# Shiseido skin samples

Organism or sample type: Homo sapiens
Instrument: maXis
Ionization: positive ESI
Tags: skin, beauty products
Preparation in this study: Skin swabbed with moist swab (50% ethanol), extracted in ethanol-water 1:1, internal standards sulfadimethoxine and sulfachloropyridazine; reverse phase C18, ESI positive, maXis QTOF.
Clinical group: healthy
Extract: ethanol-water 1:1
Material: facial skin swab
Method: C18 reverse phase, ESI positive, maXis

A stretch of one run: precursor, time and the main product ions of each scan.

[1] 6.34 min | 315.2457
ions = {86.093: 199, 93.070: 188, 121.098: 421, 123.118: 171, 125.135: 207, 132.098: 199, 163.147: 341, 195.215: 197, 205.193: 585, 206.200: 173, 223.204: 1000, 224.205: 160, 229.042: 179, 241.216: 434, 264.086: 188, 288.150: 162, 297.243: 847, 308.902: 186}

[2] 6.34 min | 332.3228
ions = {91.054: 355, 101.032: 375, 133.097: 410, 148.083: 455, 181.196: 340, 194.912: 425, 221.066: 335, 238.885: 385, 240.265: 1000, 274.166: 255, 279.194: 505, 296.210: 270, 297.173: 340, 308.921: 440, 309.706: 565, 309.903: 255, 313.211: 270, 315.271: 530}

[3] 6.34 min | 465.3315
ions = {101.060: 633, 117.093: 728, 121.102: 779, 177.111: 702, 227.211: 608, 237.877: 753, 291.895: 557, 314.142: 532, 315.183: 1000, 326.714: 633, 359.869: 715, 362.859: 721, 366.889: 943, 371.227: 538, 408.265: 576, 425.009: 551, 457.332: 601, 463.275: 810}

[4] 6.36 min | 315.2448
ions = {95.085: 156, 109.099: 184, 111.113: 199, 121.086: 162, 127.115: 138, 135.116: 149, 153.127: 57, 154.963: 169, 205.191: 394, 206.194: 134, 223.204: 1000, 251.264: 125, 273.137: 112, 283.043: 105, 297.239: 812, 298.246: 98, 298.280: 193, 313.223: 315}

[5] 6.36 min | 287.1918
ions = {150.135: 655, 180.075: 629, 212.916: 560, 215.142: 707, 219.071: 647, 222.232: 647, 223.199: 595, 227.194: 198, 237.146: 966, 269.927: 1000, 282.099: 397}

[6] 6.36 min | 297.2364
ions = {97.103: 235, 121.096: 246, 133.100: 335, 147.116: 249, 155.132: 232, 165.138: 226, 169.121: 226, 173.025: 221, 183.138: 1000, 183.186: 252, 195.179: 456, 199.951: 241, 205.160: 330, 214.001: 264, 251.240: 244, 278.901: 215, 279.232: 645, 293.167: 298}

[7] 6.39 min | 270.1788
ions = {95.085: 76, 111.116: 134, 123.115: 97, 139.111: 132, 172.106: 142, 185.149: 184, 193.191: 120, 211.209: 91, 212.116: 90, 213.207: 224, 214.156: 1000, 215.159: 143, 215.963: 68, 225.225: 94, 250.935: 96, 252.081: 88, 254.125: 76}

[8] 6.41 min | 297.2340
ions = {95.085: 149, 123.115: 152, 135.114: 171, 153.126: 413, 163.110: 175, 179.115: 137, 181.161: 141, 183.141: 194, 223.212: 196, 233.222: 295, 238.871: 179, 261.199: 198, 279.228: 1000, 280.234: 183, 287.120: 227, 288.935: 137, 295.189: 162, 297.237: 215}

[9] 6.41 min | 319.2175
ions = {109.102: 591, 149.034: 579, 211.201: 489, 223.202: 449, 251.189: 506, 260.909: 426, 277.096: 165, 283.257: 1000, 285.235: 409, 285.837: 119, 316.145: 506, 317.219: 153}

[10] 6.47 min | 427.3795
ions = {148.080: 12, 149.098: 16, 161.117: 13, 207.036: 13, 304.106: 13, 305.239: 11, 324.324: 1000, 325.329: 185, 351.039: 13, 363.227: 14, 367.268: 11}

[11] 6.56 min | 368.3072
ions = {95.086: 55, 109.092: 35, 112.111: 405, 211.205: 162, 212.204: 35, 216.123: 31, 228.229: 275, 229.242: 45, 246.035: 30, 268.874: 29, 322.310: 1000, 322.358: 36, 323.314: 314, 324.316: 72, 325.327: 42, 350.298: 80, 350.902: 34, 351.306: 34}

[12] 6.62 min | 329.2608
ions = {85.099: 95, 90.061: 140, 97.102: 119, 123.117: 168, 171.137: 191, 177.163: 120, 181.158: 148, 219.207: 103, 220.212: 153, 231.219: 139, 234.843: 115, 237.224: 901, 255.224: 133, 266.092: 127, 289.168: 119, 311.257: 1000, 326.913: 130, 327.381: 157}

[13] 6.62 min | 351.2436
ions = {93.070: 73, 201.176: 21, 204.077: 75, 227.138: 75, 248.940: 65, 253.151: 74, 261.222: 83, 300.924: 63, 305.177: 34, 305.914: 49, 313.304: 38, 316.165: 57, 326.905: 30, 335.218: 30, 349.179: 308, 349.242: 133, 349.268: 128, 351.247: 1000}

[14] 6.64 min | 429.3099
ions = {134.089: 507, 157.986: 583, 201.162: 568, 207.125: 583, 233.217: 705, 248.938: 515, 255.229: 719, 308.979: 500, 319.059: 545, 324.320: 871, 325.163: 522, 325.324: 803, 340.905: 1000, 343.318: 500, 372.725: 811, 391.237: 576, 391.853: 606, 427.304: 765}

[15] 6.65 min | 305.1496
ions = {111.114: 42, 113.087: 80, 224.027: 58, 234.889: 19, 239.107: 59, 243.949: 37, 254.871: 23, 289.140: 58, 289.236: 26, 303.192: 157, 305.154: 1000}

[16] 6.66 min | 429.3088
ions = {85.028: 739, 85.053: 549, 89.061: 810, 173.127: 690, 174.999: 507, 191.039: 944, 227.096: 500, 255.008: 881, 267.262: 591, 285.238: 775, 312.190: 577, 324.328: 1000, 327.150: 451, 387.866: 620, 413.226: 676, 418.285: 465, 427.321: 577, 427.401: 620}

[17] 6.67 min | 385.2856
ions = {109.097: 621, 149.131: 641, 227.128: 1000, 257.228: 456, 292.355: 825, 293.249: 563, 348.079: 786, 365.305: 476, 368.867: 505, 370.157: 485, 383.330: 757}

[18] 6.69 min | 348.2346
ions = {111.081: 195, 112.025: 151, 121.104: 170, 123.116: 264, 163.144: 321, 195.104: 172, 211.147: 150, 223.048: 257, 237.213: 232, 308.867: 158, 311.182: 214, 311.260: 154, 312.190: 153, 312.262: 309, 329.197: 543, 329.267: 253, 331.257: 184, 348.240: 1000}

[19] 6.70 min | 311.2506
ions = {115.072: 506, 147.025: 228, 169.221: 123, 189.168: 500, 234.891: 173, 237.214: 395, 259.243: 438, 270.142: 395, 271.913: 370, 309.166: 1000}

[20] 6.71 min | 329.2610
ions = {79.019: 94, 97.064: 109, 103.036: 162, 111.077: 109, 121.100: 309, 123.122: 140, 133.096: 93, 135.117: 228, 157.122: 97, 167.141: 156, 219.209: 584, 223.931: 103, 237.219: 1000, 238.218: 141, 255.227: 122, 293.219: 94, 311.255: 704, 312.274: 92}

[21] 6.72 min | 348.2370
ions = {123.116: 387, 148.084: 279, 185.098: 442, 203.026: 433, 220.224: 400, 223.043: 321, 231.203: 279, 237.217: 196, 238.219: 208, 260.911: 350, 275.095: 225, 309.143: 354, 311.190: 1000, 311.262: 425, 312.186: 238, 312.256: 217, 332.329: 283, 346.237: 308}

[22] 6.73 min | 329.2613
ions = {81.070: 71, 83.087: 49, 93.069: 90, 97.100: 40, 107.085: 43, 109.098: 40, 118.084: 41, 121.100: 151, 135.116: 131, 137.132: 98, 150.133: 63, 219.210: 698, 220.212: 136, 237.219: 1000, 238.221: 250, 255.232: 173, 311.255: 396, 312.260: 126}

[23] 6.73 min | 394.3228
ions = {95.084: 288, 112.108: 143, 208.168: 101, 219.207: 108, 220.211: 75, 229.146: 77, 237.176: 121, 257.039: 112, 283.263: 73, 294.273: 96, 348.324: 1000, 348.401: 78, 349.329: 472, 351.244: 76, 351.732: 106, 376.306: 74, 376.328: 128, 377.234: 101}

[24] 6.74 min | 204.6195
ions = {95.082: 265, 98.973: 176, 100.990: 149, 111.079: 187, 112.072: 57, 123.114: 144, 123.136: 202, 131.002: 318, 135.115: 45, 149.012: 416, 167.022: 1000, 168.027: 130, 168.090: 276, 169.154: 146, 185.031: 178, 193.115: 562, 202.119: 507, 203.019: 49}

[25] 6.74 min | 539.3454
ions = {87.045: 39, 89.057: 59, 101.056: 33, 117.093: 49, 133.086: 71, 155.092: 35, 177.108: 85, 213.105: 35, 219.211: 69, 243.147: 33, 255.231: 117, 269.247: 58, 281.245: 239, 282.248: 51, 283.252: 33, 291.139: 36, 371.764: 34, 539.352: 1000}

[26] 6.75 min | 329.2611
ions = {93.070: 52, 95.088: 39, 97.101: 36, 107.088: 38, 109.100: 59, 121.100: 112, 123.116: 62, 135.117: 98, 137.130: 44, 149.131: 89, 219.209: 513, 220.214: 86, 237.219: 1000, 238.222: 172, 255.230: 180, 256.235: 35, 311.256: 408, 312.261: 95}

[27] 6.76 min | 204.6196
ions = {91.051: 80, 97.066: 195, 98.973: 146, 100.990: 182, 112.026: 205, 116.982: 154, 121.098: 162, 131.001: 164, 134.995: 127, 135.115: 148, 137.006: 113, 149.010: 1000, 167.017: 232, 167.809: 49, 185.031: 162, 193.118: 225, 202.121: 166, 203.113: 156}

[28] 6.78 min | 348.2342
ions = {121.100: 376, 131.008: 376, 133.969: 407, 219.210: 360, 226.897: 407, 237.217: 349, 247.170: 497, 264.244: 423, 286.112: 423, 288.223: 392, 307.147: 365, 311.185: 1000, 314.119: 381, 323.182: 360, 329.200: 349, 329.251: 778, 334.204: 323, 346.196: 402}

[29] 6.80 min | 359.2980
ions = {81.067: 630, 95.086: 553, 105.068: 362, 109.098: 562, 110.097: 367, 123.115: 393, 147.114: 455, 153.105: 398, 161.135: 536, 163.146: 378, 175.145: 661, 190.167: 393, 203.181: 466, 217.195: 607, 299.273: 1000, 300.276: 794, 316.295: 412, 357.305: 390}

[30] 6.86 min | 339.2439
ions = {108.127: 571, 198.218: 560, 200.229: 593, 219.038: 423, 247.206: 395, 281.181: 758, 283.136: 472, 297.175: 950, 298.796: 412, 299.205: 379, 305.213: 577, 310.919: 560, 314.142: 341, 315.177: 478, 320.978: 379, 337.095: 1000, 337.258: 626, 337.313: 577}
